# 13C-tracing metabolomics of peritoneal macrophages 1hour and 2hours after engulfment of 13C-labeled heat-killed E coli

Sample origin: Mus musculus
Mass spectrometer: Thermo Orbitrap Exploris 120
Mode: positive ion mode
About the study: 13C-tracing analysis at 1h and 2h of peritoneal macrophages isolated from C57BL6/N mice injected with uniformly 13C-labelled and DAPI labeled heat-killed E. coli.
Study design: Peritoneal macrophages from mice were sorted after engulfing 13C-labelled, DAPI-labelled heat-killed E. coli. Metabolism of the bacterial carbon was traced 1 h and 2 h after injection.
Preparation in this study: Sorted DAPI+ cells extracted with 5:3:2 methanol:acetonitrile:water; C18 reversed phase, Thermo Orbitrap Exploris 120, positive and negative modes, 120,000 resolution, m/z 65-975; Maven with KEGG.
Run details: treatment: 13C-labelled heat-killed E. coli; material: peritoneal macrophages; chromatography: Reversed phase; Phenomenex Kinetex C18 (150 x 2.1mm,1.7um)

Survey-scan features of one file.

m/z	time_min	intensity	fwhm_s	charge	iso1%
559.132	2.78	1.5e5	2	1	42
698.521	2.78	4.9e4	2	-	-
582.208	2.78	4.8e4	1	-	-
99.512	2.79	6.8e5	37	-	-
539.391	2.79	5.0e5	14	-	-
703.477	2.79	1.2e5	3	1	49
404.236	2.79	6.7e4	11	-	-
172.115	2.79	6.0e4	4	-	-
305.683	2.79	6.0e4	8	-	-
326.196	2.79	6.0e4	11	-	-
749.531	2.79	3.3e5	13	-	-
140.996	2.79	1.5e5	72	-	-
770.511	2.79	1.4e5	15	1	57
85.395	2.79	1.0e5	17	-	-
143.959	2.79	1.0e5	68	-	-
361.234	2.79	9.7e4	2	-	-
383.216	2.79	5.8e4	1	-	-
280.097	2.79	5.4e4	19	-	-
182.962	2.79	5.3e4	18	-	-
837.620	2.79	4.8e4	11	-	-
560.471	2.79	6.1e5	12	-	-
719.579	2.79	7.4e4	29	-	-
537.417	2.80	7.7e4	4	-	-
101.071	2.80	8.5e5	2	-	-
140.082	2.80	4.9e5	2	-	-
122.071	2.80	4.9e5	2	-	-
101.035	2.80	4.6e5	2	-	-
136.087	2.80	3.1e5	1	-	-
115.050	2.80	1.9e5	1	-	-
125.090	2.80	1.9e5	2	-	-
70.065	2.80	1.7e5	2	-	-
142.098	2.80	1.5e5	2	-	-
129.066	2.80	1.5e5	2	-	-
72.081	2.80	1.4e5	2	-	-
96.056	2.80	1.1e5	8	-	-
96.068	2.80	1.0e5	2	-	-
127.087	2.80	9.5e4	3	-	-
119.082	2.80	9.2e4	4	-	-
108.056	2.80	7.9e4	2	-	-
114.074	2.80	7.4e4	4	-	-
